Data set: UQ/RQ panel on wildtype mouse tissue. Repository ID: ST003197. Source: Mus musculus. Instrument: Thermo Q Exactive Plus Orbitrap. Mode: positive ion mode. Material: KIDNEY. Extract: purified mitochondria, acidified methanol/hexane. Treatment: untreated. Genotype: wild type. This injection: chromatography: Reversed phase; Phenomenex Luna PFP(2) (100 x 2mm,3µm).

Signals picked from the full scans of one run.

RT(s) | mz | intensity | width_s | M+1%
31 | 953.401 | 2.4e6 | 1 | 48
31 | 975.383 | 2.3e6 | 1 | 44
31 | 769.231 | 1.0e6 | 1 | 35
31 | 753.253 | 6.2e5 | 1 | 33
31 | 615.229 | 2.2e5 | 1 | 60
31 | 734.289 | 2.2e5 | 1 | 48
31 | 623.212 | 1.8e5 | 1 | 60
31 | 734.781 | 1.7e5 | 1 | 32
31 | 982.657 | 2.0e5 | 2 | 60
31 | 759.272 | 1.6e5 | 2 | -
32 | 837.559 | 1.9e5 | 3 | -
32 | 812.547 | 9.1e5 | 3 | -
32 | 836.551 | 4.1e5 | 2 | -
36 | 856.529 | 2.0e5 | 39 | -
36 | 837.534 | 2.8e5 | 5 | 68
37 | 836.531 | 5.5e5 | 5 | -
37 | 884.522 | 1.7e5 | 48 | -
38 | 768.775 | 2.1e5 | 5 | -
38 | 750.541 | 1.8e5 | 51 | 52
39 | 768.667 | 3.0e5 | 5 | -
39 | 724.529 | 1.9e5 | 62 | -
40 | 764.635 | 2.0e5 | 2 | -
40 | 868.475 | 1.9e5 | 44 | -
42 | 768.263 | 1.8e5 | 5 | 45
43 | 792.586 | 8.4e6 | 61 | 52
43 | 758.570 | 2.7e6 | 55 | 47
43 | 761.589 | 1.4e6 | 61 | -
43 | 810.606 | 1.3e6 | 58 | -
43 | 784.596 | 1.2e6 | 78 | 45
43 | 818.604 | 1.0e6 | 66 | 52
43 | 809.600 | 4.4e5 | 57 | -
43 | 764.634 | 2.6e5 | 5 | 42
43 | 911.561 | 3.8e5 | 187 | -
43 | 864.593 | 2.1e5 | 34 | 53
43 | 811.600 | 5.8e5 | 44 | -
43 | 905.595 | 9.5e5 | 98 | -
43 | 788.612 | 3.4e5 | 15 | -
43 | 880.596 | 1.9e5 | 64 | 54
44 | 837.543 | 2.6e5 | 2 | -
44 | 904.590 | 1.8e6 | 65 | -
44 | 928.591 | 6.3e5 | 151 | -
44 | 912.570 | 1.9e5 | 186 | 45
44 | 930.607 | 1.6e5 | 156 | -
45 | 909.543 | 3.2e5 | 148 | -
45 | 830.570 | 9.3e5 | 63 | 55
45 | 777.561 | 1.9e6 | 84 | -
45 | 910.547 | 1.8e5 | 164 | -
46 | 790.536 | 1.4e6 | 64 | 48
46 | 798.536 | 2.6e5 | 51 | -
46 | 837.523 | 2.6e5 | 2 | 62
46 | 837.544 | 2.4e5 | 2 | 81
47 | 768.664 | 2.8e5 | 36 | -
48 | 837.523 | 2.5e5 | 1 | -
50 | 838.546 | 1.7e5 | 6 | -
54 | 751.515 | 3.6e5 | 2 | -
54 | 796.586 | 2.9e5 | 34 | -
56 | 708.489 | 2.3e5 | 2 | 38
57 | 664.462 | 2.9e5 | 2 | 37
59 | 620.436 | 3.1e5 | 2 | 36
59 | 838.546 | 1.7e5 | 4 | -
60 | 838.530 | 1.8e5 | 2 | -
61 | 767.545 | 1.8e5 | 130 | -
63 | 838.547 | 1.7e5 | 3 | -
65 | 644.495 | 1.9e5 | 2 | -
66 | 838.530 | 1.8e5 | 4 | -
67 | 809.577 | 2.7e5 | 1 | -
68 | 836.546 | 5.1e5 | 32 | -
69 | 838.547 | 1.7e5 | 3 | -
70 | 838.529 | 1.9e5 | 1 | -
71 | 836.547 | 5.1e5 | 3 | -
71 | 838.548 | 1.8e5 | 3 | -
72 | 836.523 | 5.3e5 | 4 | -
74 | 658.511 | 1.7e5 | 3 | 37
75 | 838.548 | 1.7e5 | 2 | -
76 | 836.523 | 5.4e5 | 4 | -
77 | 614.483 | 2.2e5 | 3 | 33
78 | 838.548 | 1.8e5 | 2 | -
80 | 838.533 | 1.8e5 | 2 | -
80 | 604.536 | 1.8e5 | 136 | -
82 | 768.660 | 1.8e5 | 2 | -
85 | 836.524 | 5.2e5 | 4 | -
85 | 838.549 | 1.6e5 | 2 | -
86 | 836.548 | 5.2e5 | 2 | -
86 | 838.531 | 1.8e5 | 1 | -
87 | 672.526 | 1.9e5 | 3 | 36
88 | 836.525 | 5.5e5 | 4 | -
91 | 836.549 | 5.3e5 | 3 | -
91 | 838.553 | 1.8e5 | 1 | -
92 | 836.524 | 5.2e5 | 1 | -
92 | 838.534 | 1.7e5 | 1 | -
93 | 838.553 | 1.7e5 | 4 | -
94 | 836.524 | 5.3e5 | 2 | -
94 | 836.550 | 5.2e5 | 2 | -
96 | 744.554 | 3.1e6 | 99 | -
96 | 764.562 | 2.7e5 | 2 | -
96 | 838.533 | 1.8e5 | 6 | -
97 | 745.558 | 1.4e6 | 97 | -
97 | 838.553 | 1.8e5 | 2 | -
103 | 838.533 | 1.7e5 | 3 | -
109 | 906.609 | 5.1e5 | 200 | -
110 | 810.612 | 6.1e5 | 1 | -
113 | 809.603 | 2.0e5 | 3 | -
114 | 809.585 | 2.0e5 | 6 | -
116 | 784.581 | 7.1e5 | 1 | -
116 | 836.525 | 6.0e5 | 25 | -
116 | 838.535 | 1.8e5 | 23 | -
116 | 809.603 | 2.2e5 | 1 | -
116 | 809.584 | 2.0e5 | 1 | -
118 | 907.616 | 2.3e5 | 171 | 35
119 | 810.613 | 6.1e5 | 2 | -
122 | 836.527 | 5.6e5 | 1 | -
125 | 889.577 | 2.8e5 | 201 | -
125 | 810.612 | 7.4e5 | 3 | -
129 | 702.544 | 5.5e5 | 128 | -
130 | 810.596 | 6.6e5 | 2 | -
133 | 764.546 | 4.6e5 | 53 | -
133 | 752.559 | 3.2e6 | 101 | 49
133 | 780.554 | 8.1e5 | 76 | 49
133 | 815.568 | 4.3e5 | 26 | -
133 | 784.597 | 9.7e5 | 20 | -
133 | 774.534 | 2.3e5 | 103 | -
133 | 810.611 | 8.2e5 | 6 | -
133 | 836.552 | 6.1e5 | 14 | -
133 | 765.551 | 2.4e5 | 51 | -
134 | 703.551 | 2.7e5 | 130 | -
135 | 838.557 | 1.8e5 | 1 | -
145 | 630.551 | 2.7e5 | 187 | -
146 | 838.537 | 1.9e5 | 21 | -
149 | 836.528 | 6.5e5 | 18 | -
149 | 862.630 | 2.2e5 | 5 | -
151 | 764.543 | 2.4e5 | 1 | -
154 | 837.530 | 3.4e5 | 111 | -
156 | 836.553 | 6.2e5 | 6 | -
159 | 838.559 | 1.8e5 | 1 | -
160 | 765.549 | 2.0e5 | 8 | -
160 | 842.603 | 1.7e5 | 6 | 52
160 | 828.550 | 2.1e6 | 6 | 50
160 | 814.561 | 9.0e5 | 75 | -
160 | 836.574 | 6.0e5 | 2 | -
160 | 856.584 | 4.7e5 | 7 | 57
160 | 764.545 | 4.0e5 | 10 | -
160 | 837.557 | 3.2e5 | 2 | -
161 | 784.595 | 1.1e6 | 8 | -
161 | 623.503 | 1.9e5 | 149 | -
162 | 764.562 | 2.7e5 | 20 | -
164 | 836.553 | 6.2e5 | 3 | -
168 | 836.529 | 6.4e5 | 4 | -
171 | 784.579 | 6.6e5 | 8 | -
173 | 758.224 | 1.7e5 | 233 | -
175 | 784.596 | 8.4e5 | 8 | -
178 | 784.578 | 6.5e5 | 13 | -
202 | 701.560 | 3.2e5 | 53 | -
230 | 812.530 | 1.7e6 | 197 | -
231 | 763.613 | 2.1e5 | 46 | -
232 | 813.544 | 8.0e5 | 211 | -
233 | 838.559 | 3.1e5 | 3 | -
233 | 837.536 | 7.3e5 | 47 | -
236 | 842.599 | 2.5e5 | 5 | 42
237 | 806.569 | 4.3e7 | 13 | 52
237 | 820.620 | 3.0e6 | 14 | 54
237 | 787.598 | 2.9e6 | 15 | -
237 | 828.550 | 2.8e6 | 6 | 56
237 | 813.679 | 2.1e6 | 16 | -
237 | 758.569 | 2.0e6 | 14 | 46
237 | 746.606 | 1.4e6 | 13 | 47
237 | 804.553 | 1.2e6 | 5 | 46
237 | 762.599 | 1.1e6 | 5 | 33
237 | 736.578 | 1.1e6 | 14 | 18
237 | 778.574 | 1.1e6 | 15 | 50
237 | 756.553 | 8.6e5 | 7 | 46
237 | 856.582 | 6.0e5 | 5 | 51
237 | 764.614 | 4.1e5 | 13 | 49
237 | 706.537 | 3.5e5 | 15 | 42
237 | 854.567 | 2.9e5 | 8 | 61
237 | 742.570 | 1.7e5 | 9 | 45
237 | 792.589 | 6.3e6 | 13 | 50
237 | 832.582 | 4.3e6 | 13 | 53
237 | 812.608 | 1.6e6 | 11 | -
237 | 818.603 | 1.1e6 | 15 | 48
237 | 720.590 | 8.9e5 | 14 | 43
237 | 766.556 | 4.7e5 | 16 | 51
238 | 816.576 | 8.1e5 | 13 | 50
238 | 806.253 | 2.4e5 | 15 | 58
238 | 782.570 | 2.0e7 | 13 | 48
238 | 734.569 | 9.7e6 | 14 | 44
238 | 834.599 | 9.1e6 | 14 | 51
238 | 786.601 | 6.7e6 | 15 | -
238 | 760.585 | 5.3e6 | 15 | 46
238 | 788.616 | 2.4e6 | 12 | 36
238 | 801.689 | 2.8e5 | 15 | 52
238 | 772.589 | 2.8e5 | 19 | 43
238 | 899.733 | 2.7e5 | 14 | -
238 | 872.711 | 2.5e5 | 14 | -
238 | 797.601 | 1.7e5 | 15 | -
239 | 814.686 | 1.0e6 | 16 | -
239 | 754.566 | 4.7e5 | 157 | -
240 | 762.505 | 2.3e6 | 5 | 52
240 | 838.551 | 2.4e5 | 2 | -
241 | 810.600 | 7.0e6 | 13 | 47
241 | 900.740 | 1.5e6 | 15 | 58
241 | 762.606 | 8.1e5 | 7 | -
241 | 815.695 | 7.5e5 | 15 | 24
241 | 732.554 | 6.7e5 | 13 | 43
241 | 926.756 | 5.2e5 | 15 | 56
241 | 728.560 | 5.2e5 | 22 | 52
241 | 703.571 | 5.1e5 | 9 | 43
241 | 898.727 | 4.2e5 | 15 | -
241 | 796.599 | 3.8e5 | 15 | -
241 | 838.622 | 2.6e5 | 9 | -
241 | 774.605 | 2.2e5 | 14 | -
241 | 755.574 | 1.7e5 | 22 | -
242 | 763.610 | 2.6e5 | 7 | -
242 | 875.733 | 1.8e5 | 15 | -
243 | 902.746 | 2.9e5 | 14 | -
244 | 837.604 | 3.8e5 | 4 | -
244 | 924.743 | 2.1e5 | 13 | -
244 | 738.506 | 2.1e6 | 6 | 43
244 | 874.726 | 3.4e5 | 15 | -
246 | 628.195 | 1.8e6 | 2 | 58
247 | 714.510 | 1.9e5 | 8 | 45
248 | 986.717 | 2.6e5 | 3 | 59
250 | 708.487 | 1.7e5 | 28 | -
250 | 672.520 | 2.0e5 | 14 | 40
250 | 628.497 | 1.8e5 | 11 | 34
251 | 970.720 | 3.2e5 | 3 | 55
251 | 992.708 | 1.7e5 | 4 | 61
254 | 934.566 | 2.2e5 | 6 | 61
254 | 603.458 | 1.9e5 | 13 | 71
254 | 632.987 | 1.8e5 | 12 | -
255 | 702.215 | 2.1e6 | 2 | 67
255 | 632.395 | 6.4e5 | 2 | 46
255 | 615.369 | 4.6e5 | 2 | 42
255 | 607.390 | 2.5e5 | 2 | -
256 | 962.631 | 2.5e5 | 4 | 63
258 | 656.512 | 1.9e5 | 7 | 54
259 | 661.508 | 3.1e5 | 10 | 41
259 | 690.527 | 3.3e5 | 10 | 76
259 | 632.486 | 2.5e5 | 12 | 41
260 | 682.452 | 4.0e5 | 2 | -
261 | 719.547 | 3.4e5 | 9 | 76
261 | 647.419 | 2.7e5 | 2 | -
261 | 749.070 | 2.5e5 | 9 | 28
261 | 662.008 | 2.2e5 | 11 | 58
261 | 620.436 | 1.9e5 | 31 | -
261 | 695.444 | 6.1e5 | 4 | -
261 | 712.469 | 5.1e5 | 3 | -
261 | 777.587 | 2.8e5 | 8 | 87
261 | 740.494 | 1.8e5 | 2 | -
261 | 830.649 | 1.8e5 | 4 | 57
262 | 724.503 | 4.1e5 | 4 | -
262 | 679.450 | 4.0e6 | 2 | 49
262 | 776.234 | 1.7e6 | 2 | 72
262 | 697.476 | 8.9e5 | 2 | -
262 | 972.736 | 5.6e5 | 5 | 58
262 | 725.508 | 3.2e5 | 2 | -
262 | 752.522 | 1.8e5 | 5 | -
262 | 807.111 | 1.7e5 | 7 | 43
263 | 748.570 | 3.6e5 | 9 | 48
264 | 835.615 | 2.6e5 | 8 | -
268 | 647.423 | 2.2e6 | 3 | 45
268 | 726.481 | 2.6e5 | 3 | -
269 | 649.405 | 1.1e6 | 2 | 42
269 | 694.457 | 3.1e5 | 4 | 41
270 | 666.426 | 2.6e5 | 2 | 42
270 | 850.254 | 4.2e5 | 2 | 80
270 | 816.596 | 3.1e5 | 8 | 64
270 | 958.896 | 3.0e5 | 4 | -
270 | 672.540 | 2.9e5 | 4 | 61
271 | 723.555 | 1.0e6 | 2 | 46
271 | 793.580 | 6.6e5 | 6 | 61
271 | 994.717 | 5.7e5 | 5 | 60
271 | 888.637 | 3.9e5 | 5 | 57
271 | 632.526 | 3.3e5 | 2 | -
271 | 615.496 | 2.1e5 | 3 | -
271 | 868.695 | 1.9e5 | 7 | 87
272 | 820.621 | 1.3e6 | 5 | 53
272 | 784.676 | 8.8e5 | 2 | 56
272 | 972.735 | 8.8e5 | 3 | 61
272 | 744.566 | 5.6e5 | 5 | 56
272 | 812.612 | 5.2e5 | 4 | -
272 | 996.731 | 5.2e5 | 5 | 59
272 | 814.692 | 4.8e5 | 3 | 60
272 | 766.657 | 4.8e5 | 3 | 53
272 | 846.705 | 4.6e5 | 2 | -
272 | 613.482 | 3.6e5 | 3 | 49
272 | 720.591 | 3.2e5 | 4 | 39
272 | 625.516 | 2.9e5 | 2 | -
272 | 838.640 | 2.3e5 | 4 | 51
272 | 800.664 | 2.2e5 | 3 | 79
272 | 702.547 | 2.2e5 | 4 | -
272 | 796.665 | 2.1e5 | 4 | 65
272 | 647.502 | 2.1e5 | 4 | 42
272 | 875.741 | 2.1e5 | 2 | -
272 | 826.682 | 1.9e5 | 4 | 54
272 | 615.583 | 1.7e5 | 7 | 50
272 | 955.722 | 1.7e5 | 3 | -
272 | 604.617 | 1.7e5 | 4 | -
272 | 988.730 | 1.7e5 | 4 | 65
272 | 806.566 | 1.2e7 | 4 | 52
272 | 810.699 | 9.4e6 | 4 | 54
272 | 782.569 | 7.6e6 | 4 | 49
272 | 832.671 | 7.3e6 | 4 | 52
272 | 641.514 | 4.2e6 | 2 | 47
272 | 738.506 | 3.4e6 | 4 | 45
272 | 663.497 | 3.2e6 | 2 | 44
272 | 734.569 | 3.1e6 | 4 | 46
272 | 834.588 | 3.0e6 | 5 | 68
272 | 788.506 | 2.9e6 | 4 | 51
272 | 786.598 | 2.3e6 | 4 | 52
272 | 760.585 | 2.1e6 | 4 | 49
272 | 617.514 | 1.9e6 | 2 | 45
272 | 764.518 | 1.8e6 | 4 | 47
272 | 768.553 | 1.8e6 | 4 | 49
272 | 630.620 | 1.4e6 | 3 | 37
272 | 900.743 | 1.4e6 | 4 | 58
272 | 812.684 | 1.4e6 | 2 | -
272 | 974.749 | 1.2e6 | 4 | 56
272 | 752.557 | 9.8e5 | 3 | 51
272 | 623.502 | 7.6e5 | 2 | -
272 | 758.570 | 6.9e5 | 5 | 53
272 | 691.516 | 6.5e5 | 5 | 43
272 | 667.528 | 6.3e5 | 2 | 49
272 | 648.630 | 5.9e5 | 2 | 49
272 | 770.570 | 5.7e5 | 3 | 44
272 | 746.610 | 5.7e5 | 5 | 40
272 | 762.614 | 5.4e5 | 4 | 33
272 | 689.509 | 5.4e5 | 3 | 48
272 | 778.569 | 5.4e5 | 4 | 44
272 | 776.552 | 5.3e5 | 4 | 48
272 | 781.577 | 5.2e5 | 3 | -
272 | 813.676 | 5.0e5 | 2 | -
272 | 788.635 | 5.0e5 | 5 | 40
272 | 926.761 | 4.8e5 | 4 | 63
272 | 668.652 | 4.7e5 | 3 | 44
272 | 848.635 | 4.5e5 | 5 | -
272 | 728.562 | 4.0e5 | 3 | 57
272 | 898.733 | 3.9e5 | 3 | -
272 | 766.540 | 3.9e5 | 4 | -
272 | 956.734 | 3.5e5 | 2 | 62
272 | 624.498 | 3.4e5 | 3 | -
272 | 791.553 | 3.3e5 | 4 | -
272 | 651.533 | 2.8e5 | 4 | -
272 | 732.549 | 2.7e5 | 4 | 57
272 | 601.520 | 2.3e5 | 5 | 36
272 | 872.716 | 2.2e5 | 5 | -
272 | 785.564 | 2.0e5 | 5 | -
272 | 750.515 | 2.0e5 | 4 | -
272 | 950.768 | 1.8e5 | 5 | 61
272 | 850.638 | 1.6e5 | 5 | -
272 | 756.561 | 1.6e5 | 4 | -
273 | 658.541 | 6.2e6 | 3 | 48
273 | 634.540 | 1.4e6 | 3 | 45
273 | 684.555 | 1.1e6 | 4 | 54
273 | 639.495 | 7.6e5 | 3 | -
273 | 818.600 | 4.4e5 | 5 | 58
273 | 685.393 | 3.5e5 | 29 | -
273 | 729.419 | 2.9e5 | 43 | 38
273 | 924.761 | 2.0e5 | 5 | 75
273 | 852.694 | 5.2e5 | 4 | 55
273 | 603.537 | 3.0e5 | 10 | -
273 | 705.524 | 2.8e5 | 5 | -
273 | 773.444 | 1.9e5 | 33 | -
274 | 607.392 | 1.3e6 | 2 | 46
274 | 932.867 | 1.2e6 | 4 | 65
274 | 686.563 | 1.1e6 | 6 | 49
274 | 700.574 | 5.2e5 | 4 | 51
274 | 624.418 | 5.1e5 | 2 | -
274 | 937.817 | 5.0e5 | 5 | 61
274 | 652.450 | 3.8e5 | 2 | -
274 | 936.750 | 2.3e5 | 4 | -
274 | 962.775 | 1.8e5 | 3 | -
275 | 714.598 | 3.0e5 | 4 | 58
276 | 696.474 | 2.7e5 | 3 | 50
278 | 644.599 | 1.4e6 | 4 | 46
278 | 626.589 | 9.6e5 | 4 | 46
278 | 647.460 | 9.4e5 | 2 | 47
278 | 939.827 | 5.1e5 | 5 | 63
278 | 688.596 | 4.2e5 | 4 | -
278 | 693.542 | 3.3e5 | 3 | 45
278 | 666.576 | 2.8e5 | 2 | 50
278 | 961.804 | 2.7e5 | 4 | 56
280 | 764.519 | 4.1e5 | 4 | -
280 | 768.552 | 2.5e5 | 8 | 48
280 | 615.495 | 2.5e5 | 2 | -
280 | 641.513 | 1.8e5 | 2 | 59
281 | 806.569 | 3.3e6 | 4 | 52
281 | 782.569 | 2.0e6 | 4 | 49
281 | 810.595 | 8.7e5 | 4 | 63
281 | 734.567 | 6.7e5 | 3 | 45
281 | 686.575 | 5.8e5 | 2 | -
281 | 832.571 | 3.6e5 | 3 | -
281 | 900.744 | 2.9e5 | 4 | -
281 | 851.606 | 2.7e5 | 5 | -
281 | 664.619 | 2.4e5 | 3 | 48
281 | 719.541 | 2.3e5 | 10 | 43
281 | 647.418 | 1.9e5 | 2 | -
281 | 834.681 | 5.2e5 | 4 | 55
281 | 793.597 | 4.7e5 | 10 | -
281 | 820.619 | 4.7e5 | 3 | 51
281 | 835.589 | 2.9e5 | 6 | 67
